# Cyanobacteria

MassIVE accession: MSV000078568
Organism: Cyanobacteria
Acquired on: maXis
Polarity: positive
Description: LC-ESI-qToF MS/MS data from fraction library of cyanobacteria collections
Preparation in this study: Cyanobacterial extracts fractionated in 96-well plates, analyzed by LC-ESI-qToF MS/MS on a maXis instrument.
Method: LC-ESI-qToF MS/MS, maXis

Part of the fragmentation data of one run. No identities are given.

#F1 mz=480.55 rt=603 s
Peak m/z & rel. int. \\
189.11 & 7 \\
197.08 & 6 \\
226.96 & 8 \\
256.31 & 6 \\
371.22 & 6 \\
441.33 & 7 \\
465.24 & 7 \\
478.17 & 6 \\
478.53 & 9 \\
480.55 & 100 \\

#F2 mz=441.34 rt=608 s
Peak m/z & rel. int. \\
123.11 & 5 \\
137.68 & 6 \\
235.13 & 6 \\
236.24 & 6 \\
274.53 & 7 \\
306.90 & 13 \\
314.28 & 6 \\
439.27 & 7 \\
439.32 & 7 \\
441.33 & 100 \\

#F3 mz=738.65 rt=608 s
Peak m/z & rel. int. \\
176.99 & 8 \\
226.95 & 11 \\
227.07 & 7 \\
252.87 & 7 \\
441.33 & 100 \\
442.29 & 10 \\
442.34 & 48 \\
443.87 & 8 \\
735.48 & 12 \\
735.54 & 8 \\

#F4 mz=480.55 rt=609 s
Peak m/z & rel. int. \\
158.97 & 4 \\
183.10 & 3 \\
256.30 & 4 \\
263.24 & 3 \\
346.87 & 3 \\
397.66 & 4 \\
411.12 & 4 \\
441.33 & 34 \\
442.33 & 11 \\
480.55 & 100 \\

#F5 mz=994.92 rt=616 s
Peak m/z & rel. int. \\
164.85 & 2 \\
226.95 & 5 \\
362.92 & 2 \\
522.59 & 100 \\
523.60 & 40 \\
524.60 & 13 \\
526.68 & 2 \\
923.15 & 2 \\
994.90 & 7 \\

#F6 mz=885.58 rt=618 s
Peak m/z & rel. int. \\
226.95 & 8 \\
410.47 & 21 \\
411.47 & 6 \\
413.26 & 32 \\
414.27 & 11 \\
495.30 & 100 \\
496.30 & 36 \\
823.55 & 4 \\
831.69 & 4 \\
885.57 & 6 \\

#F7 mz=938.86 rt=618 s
Peak m/z & rel. int. \\
226.95 & 14 \\
362.93 & 9 \\
430.91 & 6 \\
466.53 & 100 \\
467.53 & 49 \\
468.54 & 16 \\
495.30 & 21 \\
497.30 & 7 \\
862.69 & 5 \\
938.87 & 9 \\

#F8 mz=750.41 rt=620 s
Peak m/z & rel. int. \\
158.97 & 5 \\
226.95 & 6 \\
362.92 & 5 \\
695.35 & 5 \\
709.38 & 100 \\
710.38 & 58 \\
711.38 & 53 \\
712.38 & 13 \\
713.38 & 6 \\
750.42 & 6 \\

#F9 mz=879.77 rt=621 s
Peak m/z & rel. int. \\
129.95 & 6 \\
225.06 & 7 \\
226.95 & 16 \\
352.79 & 7 \\
451.37 & 100 \\
451.45 & 9 \\
452.38 & 56 \\
453.38 & 13 \\
473.11 & 7 \\
566.89 & 10 \\

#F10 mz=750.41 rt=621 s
Peak m/z & rel. int. \\
158.96 & 2 \\
226.95 & 2 \\
413.27 & 4 \\
653.32 & 3 \\
709.38 & 100 \\
709.51 & 3 \\
710.38 & 51 \\
711.38 & 49 \\
712.38 & 21 \\
713.38 & 6 \\

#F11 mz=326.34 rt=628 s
Peak m/z & rel. int. \\
192.87 & 6 \\
250.86 & 6 \\
261.13 & 8 \\
261.90 & 6 \\
266.14 & 6 \\
284.29 & 18 \\
286.30 & 10 \\
287.32 & 6 \\
324.33 & 10 \\
326.34 & 100 \\

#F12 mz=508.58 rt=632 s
Peak m/z & rel. int. \\
226.95 & 12 \\
302.86 & 7 \\
306.89 & 13 \\
442.87 & 8 \\
463.15 & 8 \\
467.35 & 29 \\
467.79 & 8 \\
468.35 & 17 \\
469.36 & 7 \\
508.58 & 100 \\

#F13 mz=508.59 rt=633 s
Peak m/z & rel. int. \\
226.95 & 16 \\
228.96 & 11 \\
260.10 & 10 \\
270.31 & 15 \\
306.90 & 11 \\
311.17 & 10 \\
467.35 & 12 \\
474.79 & 11 \\
481.82 & 10 \\
508.58 & 100 \\

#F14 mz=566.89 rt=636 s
Peak m/z & rel. int. \\
152.75 & 10 \\
156.98 & 10 \\
158.96 & 49 \\
226.95 & 100 \\
292.27 & 10 \\
294.94 & 42 \\
358.29 & 10 \\
362.93 & 95 \\
430.91 & 94 \\
441.85 & 10 \\

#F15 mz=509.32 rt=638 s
Peak m/z & rel. int. \\
226.95 & 3 \\
306.90 & 2 \\
453.78 & 2 \\
464.52 & 2 \\
467.35 & 4 \\
471.80 & 1 \\
507.24 & 2 \\
507.57 & 2 \\
509.32 & 100 \\
509.59 & 8 \\

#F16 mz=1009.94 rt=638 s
Peak m/z & rel. int. \\
226.95 & 18 \\
362.93 & 10 \\
447.90 & 10 \\
522.59 & 100 \\
523.60 & 36 \\
524.60 & 16 \\
534.97 & 8 \\
702.87 & 15 \\
809.37 & 8 \\
1009.93 & 9 \\

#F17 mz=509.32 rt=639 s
Peak m/z & rel. int. \\
226.95 & 7 \\
282.92 & 3 \\
306.89 & 4 \\
467.35 & 8 \\
468.36 & 3 \\
473.53 & 3 \\
507.32 & 3 \\
507.37 & 3 \\
509.31 & 100 \\
509.58 & 19 \\

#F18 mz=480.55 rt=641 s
Peak m/z & rel. int. \\
228.23 & 8 \\
232.90 & 6 \\
255.14 & 5 \\
256.26 & 12 \\
257.27 & 7 \\
326.81 & 6 \\
421.25 & 6 \\
451.50 & 5 \\
480.55 & 100 \\
480.95 & 7 \\

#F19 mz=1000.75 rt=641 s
Peak m/z & rel. int. \\
158.96 & 19 \\
226.95 & 27 \\
273.93 & 9 \\
320.86 & 12 \\
456.83 & 16 \\
522.60 & 100 \\
523.59 & 31 \\
524.60 & 14 \\
544.54 & 9 \\
692.85 & 10 \\

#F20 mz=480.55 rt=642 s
Peak m/z & rel. int. \\
203.42 & 4 \\
228.23 & 5 \\
242.29 & 4 \\
256.26 & 10 \\
257.27 & 5 \\
284.29 & 5 \\
397.33 & 5 \\
434.81 & 4 \\
469.18 & 4 \\
480.55 & 100 \\

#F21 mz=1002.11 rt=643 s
Peak m/z & rel. int. \\
226.95 & 30 \\
294.94 & 12 \\
320.86 & 13 \\
321.85 & 13 \\
362.92 & 14 \\
388.85 & 15 \\
430.91 & 19 \\
522.59 & 100 \\
523.60 & 35 \\
524.60 & 18 \\

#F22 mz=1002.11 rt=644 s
Peak m/z & rel. int. \\
158.96 & 8 \\
226.95 & 28 \\
362.93 & 9 \\
442.84 & 7 \\
466.53 & 7 \\
522.60 & 100 \\
523.59 & 40 \\
523.71 & 8 \\
524.60 & 11 \\
592.83 & 7 \\

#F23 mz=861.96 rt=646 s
Peak m/z & rel. int. \\
184.08 & 7 \\
185.08 & 6 \\
186.08 & 8 \\
226.95 & 6 \\
307.88 & 7 \\
320.86 & 16 \\
446.48 & 6 \\
522.60 & 100 \\
523.60 & 48 \\
758.84 & 5 \\

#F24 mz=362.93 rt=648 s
Peak m/z & rel. int. \\
90.97 & 14 \\
158.96 & 67 \\
159.91 & 7 \\
161.02 & 9 \\
168.06 & 7 \\
226.95 & 100 \\
226.99 & 7 \\
361.15 & 7 \\
361.20 & 11 \\
361.24 & 11 \\

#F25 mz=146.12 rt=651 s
Peak m/z & rel. int. \\
60.50 & 9 \\
86.39 & 9 \\
100.11 & 22 \\
103.96 & 100 \\
105.95 & 21 \\
121.96 & 65 \\
123.96 & 50 \\
131.96 & 43 \\
133.96 & 26 \\
146.12 & 70 \\

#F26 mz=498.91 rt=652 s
Peak m/z & rel. int. \\
158.96 & 31 \\
226.95 & 100 \\
227.95 & 16 \\
320.86 & 11 \\
362.93 & 25 \\
369.30 & 10 \\
430.91 & 10 \\
495.57 & 26 \\
496.54 & 11 \\
496.57 & 13 \\

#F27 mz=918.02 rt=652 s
Peak m/z & rel. int. \\
226.95 & 20 \\
252.87 & 6 \\
430.91 & 11 \\
438.50 & 100 \\
439.50 & 55 \\
440.51 & 6 \\
441.30 & 10 \\
442.30 & 11 \\
635.88 & 9 \\
782.80 & 8 \\

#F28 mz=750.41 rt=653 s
Peak m/z & rel. int. \\
158.96 & 2 \\
226.95 & 4 \\
653.31 & 2 \\
693.35 & 5 \\
709.38 & 100 \\
710.38 & 42 \\
711.38 & 41 \\
712.38 & 19 \\
748.54 & 2 \\
750.41 & 4 \\

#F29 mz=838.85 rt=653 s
Peak m/z & rel. int. \\
148.61 & 11 \\
184.08 & 10 \\
226.95 & 100 \\
362.92 & 19 \\
367.02 & 9 \\
430.92 & 22 \\
484.94 & 9 \\
566.89 & 35 \\
634.87 & 13 \\
702.87 & 20 \\

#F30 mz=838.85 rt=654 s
Peak m/z & rel. int. \\
158.96 & 31 \\
226.95 & 100 \\
362.92 & 20 \\
430.91 & 17 \\
498.89 & 22 \\
566.90 & 25 \\
634.88 & 16 \\
702.87 & 44 \\
770.86 & 12 \\
778.83 & 11 \\
